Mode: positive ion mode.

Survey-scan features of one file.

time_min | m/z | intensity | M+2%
14.95 | 354.337 | 6.0e1 | -
14.96 | 679.200 | 1.4e2 | -
14.96 | 675.270 | 8.3e1 | -
14.96 | 281.253 | 6.9e1 | -
14.97 | 678.206 | 1.4e2 | -
14.97 | 1091.525 | 1.3e2 | 23
14.97 | 676.192 | 6.7e1 | -
14.97 | 737.282 | 6.4e1 | -
14.97 | 658.277 | 6.3e1 | -
14.98 | 763.210 | 4.9e1 | -
14.98 | 1229.551 | 1.6e2 | 33
14.98 | 733.284 | 6.2e1 | -
14.99 | 1280.507 | 1.7e2 | -
14.99 | 506.200 | 9.4e1 | -
14.99 | 597.478 | 8.4e1 | -
14.99 | 1271.519 | 7.4e1 | -
14.99 | 738.288 | 5.6e1 | -
14.99 | 184.987 | 5.3e1 | -
14.99 | 713.276 | 4.5e1 | -
14.99 | 718.268 | 4.4e1 | -
15.00 | 1246.532 | 1.9e2 | -
15.00 | 705.285 | 1.4e2 | -
15.00 | 1244.072 | 1.3e2 | -
15.00 | 1347.464 | 8.1e1 | -
15.00 | 697.281 | 8.0e1 | -
15.00 | 729.181 | 6.8e1 | -
15.00 | 1297.476 | 6.8e1 | -
15.00 | 589.248 | 6.7e1 | -
15.00 | 678.309 | 5.7e1 | -
15.00 | 628.506 | 5.2e1 | -
15.00 | 666.265 | 4.4e1 | -
15.01 | 617.420 | 7.2e1 | -
15.01 | 1297.499 | 6.9e1 | -
15.01 | 1272.543 | 6.6e1 | -
15.01 | 749.281 | 5.6e1 | -
15.01 | 1314.568 | 5.1e1 | -
15.02 | 699.276 | 1.8e2 | -
15.02 | 667.277 | 1.5e2 | -
15.02 | 660.253 | 1.5e2 | -
15.02 | 1255.531 | 1.3e2 | -
15.02 | 1245.051 | 1.1e2 | -
15.02 | 692.274 | 1.1e2 | -
15.02 | 1291.547 | 1.1e2 | 44
15.02 | 1289.540 | 1.0e2 | -
15.02 | 1247.178 | 9.8e1 | -
15.02 | 494.328 | 8.8e1 | -
15.02 | 676.280 | 8.1e1 | -
15.02 | 684.278 | 7.9e1 | -
15.02 | 743.280 | 7.2e1 | -
15.02 | 727.171 | 6.9e1 | -
15.02 | 712.309 | 6.7e1 | -
15.02 | 718.282 | 5.5e1 | -
15.03 | 719.263 | 2.0e2 | -
15.03 | 622.542 | 1.9e2 | -
15.03 | 726.287 | 1.8e2 | -
15.03 | 1273.537 | 1.5e2 | -
15.03 | 702.278 | 1.1e2 | -
15.03 | 1307.552 | 8.9e1 | 73
15.03 | 1349.454 | 8.3e1 | 43
15.03 | 731.264 | 6.8e1 | -
15.03 | 738.277 | 6.1e1 | 75
15.03 | 1239.520 | 5.6e1 | -
15.03 | 1323.537 | 5.5e1 | -
15.03 | 754.277 | 4.4e1 | -
15.04 | 721.280 | 1.7e2 | -
15.04 | 1266.536 | 1.1e2 | -
15.04 | 682.268 | 8.9e1 | -
15.04 | 607.284 | 7.8e1 | -
15.04 | 1243.069 | 7.2e1 | -
15.04 | 728.301 | 7.2e1 | -
15.04 | 762.204 | 5.6e1 | -
15.04 | 1305.525 | 4.8e1 | -
15.04 | 496.244 | 4.6e1 | -
15.04 | 657.285 | 1.6e2 | -
15.04 | 626.794 | 1.4e2 | -
15.04 | 683.272 | 1.1e2 | -
15.04 | 720.277 | 1.0e2 | -
15.04 | 735.265 | 9.7e1 | -
15.04 | 1573.854 | 5.9e1 | -
15.04 | 724.275 | 4.9e1 | -
15.04 | 755.506 | 4.7e1 | -
15.05 | 683.279 | 1.3e2 | -
15.05 | 681.261 | 1.0e2 | -
15.05 | 1244.070 | 9.7e1 | -
15.05 | 706.283 | 6.0e1 | -
15.05 | 707.262 | 5.5e1 | -
15.05 | 758.272 | 4.7e1 | -
15.06 | 701.276 | 2.0e2 | -
15.06 | 673.286 | 1.6e2 | -
15.06 | 710.289 | 1.4e2 | -
15.06 | 715.271 | 1.3e2 | -
15.06 | 717.280 | 1.1e2 | -
15.06 | 626.588 | 1.1e2 | -
15.06 | 700.274 | 9.7e1 | -
15.06 | 737.274 | 9.1e1 | -
15.06 | 1290.534 | 8.7e1 | -
15.06 | 977.596 | 6.0e1 | -
15.06 | 589.256 | 5.7e1 | -
15.06 | 101.010 | 5.0e1 | -
15.06 | 501.372 | 4.5e1 | -
15.07 | 719.268 | 2.1e2 | -
15.07 | 112.017 | 1.8e2 | -
15.07 | 668.271 | 1.3e2 | -
15.07 | 665.273 | 1.2e2 | -
15.07 | 675.258 | 7.5e1 | -
15.07 | 111.521 | 6.2e1 | -
15.07 | 736.276 | 5.1e1 | -
15.07 | 680.207 | 4.7e1 | -
15.08 | 691.274 | 1.0e2 | -
15.08 | 742.284 | 9.6e1 | -
15.08 | 1383.781 | 7.7e1 | -
15.09 | 627.295 | 2.0e2 | -
15.09 | 721.290 | 1.5e2 | -
15.09 | 623.722 | 1.3e2 | -
15.09 | 809.565 | 7.6e1 | -
15.09 | 627.492 | 7.4e1 | -
15.09 | 283.284 | 6.9e1 | -
15.09 | 100.013 | 7.9e1 | -
15.09 | 177.059 | 5.5e1 | -
15.09 | 140.986 | 5.2e1 | -
15.11 | 799.471 | 1.9e2 | -
15.11 | 115.966 | 1.3e2 | -
15.11 | 970.621 | 1.2e2 | -
15.11 | 401.206 | 1.1e2 | -
15.11 | 138.981 | 7.8e1 | -
15.11 | 313.275 | 6.8e1 | -
15.11 | 425.382 | 4.5e1 | -
15.12 | 794.533 | 1.9e2 | -
15.12 | 991.556 | 1.7e2 | 30
15.12 | 496.245 | 7.4e1 | -
15.12 | 402.203 | 6.7e1 | -
15.12 | 869.430 | 6.2e1 | -
15.12 | 596.479 | 5.2e1 | -
15.12 | 949.525 | 5.0e1 | -
15.12 | 497.247 | 4.7e1 | -
15.13 | 808.565 | 1.2e2 | -
15.13 | 709.478 | 1.2e2 | -
15.13 | 755.510 | 1.1e2 | -
15.13 | 273.258 | 7.9e1 | -
15.13 | 691.467 | 5.2e1 | -
15.13 | 477.325 | 4.8e1 | -
15.13 | 716.546 | 4.7e1 | -
15.13 | 819.439 | 4.5e1 | -
15.13 | 919.515 | 4.4e1 | -
15.14 | 401.202 | 1.3e2 | -
15.14 | 788.500 | 1.1e2 | -
15.14 | 273.261 | 8.1e1 | -
15.14 | 775.415 | 6.8e1 | -
15.14 | 701.444 | 6.6e1 | -
15.14 | 539.383 | 6.2e1 | -
15.14 | 663.381 | 5.7e1 | -
15.14 | 737.490 | 5.2e1 | -
15.15 | 759.440 | 1.9e2 | -
15.15 | 781.530 | 1.4e2 | -
15.15 | 793.455 | 1.0e2 | -
15.15 | 143.962 | 6.9e1 | -
15.15 | 740.537 | 5.5e1 | -
15.15 | 726.518 | 5.3e1 | -
15.15 | 743.490 | 4.4e1 | -
15.15 | 760.462 | 9.4e1 | -
15.15 | 679.374 | 7.9e1 | -
15.15 | 753.426 | 6.9e1 | -
15.15 | 628.499 | 6.2e1 | -
15.15 | 672.533 | 4.8e1 | -
15.15 | 503.356 | 4.6e1 | -
15.16 | 824.560 | 1.4e2 | -
15.16 | 897.530 | 1.0e2 | -
15.16 | 494.334 | 5.9e1 | -
15.16 | 636.433 | 5.7e1 | -
15.16 | 533.359 | 5.4e1 | -
15.17 | 688.301 | 1.6e2 | -
15.17 | 845.495 | 1.2e2 | -
15.17 | 633.436 | 7.0e1 | -
15.17 | 674.288 | 6.6e1 | -
15.17 | 775.534 | 6.2e1 | -
15.17 | 771.515 | 5.0e1 | -
15.17 | 269.177 | 4.5e1 | -
15.18 | 487.227 | 1.6e2 | -
15.18 | 686.293 | 1.2e2 | -
15.18 | 573.490 | 7.4e1 | -
15.18 | 399.168 | 6.4e1 | -
15.18 | 739.439 | 5.4e1 | -
15.18 | 117.962 | 5.0e1 | -
15.18 | 732.563 | 4.9e1 | -
15.18 | 184.985 | 4.7e1 | -
15.18 | 736.497 | 4.7e1 | -
15.18 | 339.282 | 4.6e1 | -
15.19 | 685.287 | 1.6e2 | -
15.19 | 627.462 | 8.8e1 | -
15.19 | 825.559 | 7.4e1 | -
15.19 | 262.254 | 6.4e1 | -
15.19 | 619.247 | 6.3e1 | -
15.19 | 506.192 | 5.2e1 | -
15.19 | 732.462 | 4.8e1 | -
15.19 | 715.223 | 4.5e1 | -
15.20 | 769.567 | 1.3e2 | -
15.20 | 703.288 | 1.1e2 | -
15.20 | 615.409 | 1.0e2 | -
15.20 | 617.427 | 7.5e1 | -
15.20 | 182.964 | 6.7e1 | -
